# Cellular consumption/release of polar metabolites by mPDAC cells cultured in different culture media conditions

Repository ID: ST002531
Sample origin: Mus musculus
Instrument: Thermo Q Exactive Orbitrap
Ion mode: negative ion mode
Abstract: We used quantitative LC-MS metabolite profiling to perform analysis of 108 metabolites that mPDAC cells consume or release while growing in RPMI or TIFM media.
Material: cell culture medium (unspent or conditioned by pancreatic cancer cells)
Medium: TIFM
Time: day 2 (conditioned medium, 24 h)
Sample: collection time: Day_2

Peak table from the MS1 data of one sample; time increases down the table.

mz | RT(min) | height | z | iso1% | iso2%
96.978 | 0.21 | 1.2e5 | - | - | -
76.971 | 0.23 | 1.1e5 | - | - | -
115.005 | 0.25 | 3.8e4 | - | - | -
662.397 | 0.27 | 2.0e4 | - | - | -
159.478 | 0.34 | 2.4e4 | - | - | -
76.971 | 0.40 | 1.0e5 | - | - | -
423.935 | 0.46 | 3.3e4 | - | - | -
159.474 | 0.46 | 3.3e4 | - | - | -
141.925 | 0.48 | 3.4e4 | - | - | -
136.045 | 0.50 | 3.1e4 | - | - | -
94.985 | 0.50 | 3.0e4 | - | - | -
117.020 | 0.62 | 5.6e4 | - | - | -
115.922 | 0.62 | 2.1e4 | - | - | -
637.875 | 0.68 | 2.4e4 | - | - | -
136.045 | 0.74 | 3.1e4 | - | - | -
553.721 | 0.76 | 2.0e4 | - | - | -
141.925 | 0.78 | 3.9e4 | - | - | -
94.978 | 0.78 | 3.3e4 | - | - | -
423.952 | 0.78 | 2.3e4 | - | - | -
104.004 | 0.84 | 2.2e4 | - | - | -
423.908 | 0.88 | 2.5e4 | - | - | -
637.893 | 0.90 | 2.5e4 | - | - | -
96.978 | 0.92 | 1.2e5 | - | - | -
76.971 | 0.96 | 1.1e5 | - | - | -
141.925 | 1.02 | 3.6e4 | - | - | -
86.000 | 1.04 | 4.9e4 | - | - | -
411.093 | 1.04 | 4.2e4 | - | - | -
115.004 | 1.04 | 3.7e4 | - | - | -
94.986 | 1.04 | 2.8e4 | - | - | -
423.954 | 1.04 | 2.8e4 | - | - | -
485.137 | 1.07 | 2.1e4 | - | - | -
154.949 | 1.17 | 4.1e4 | - | - | -
76.971 | 1.19 | 1.1e5 | - | - | -
252.886 | 1.19 | 5.1e4 | - | - | -
136.045 | 1.19 | 2.2e4 | - | - | -
93.010 | 1.23 | 2.4e4 | - | - | -
637.891 | 1.25 | 2.6e4 | - | - | -
540.835 | 1.25 | 2.2e4 | - | - | -
94.978 | 1.27 | 2.9e4 | - | - | -
159.475 | 1.27 | 2.8e4 | - | - | -
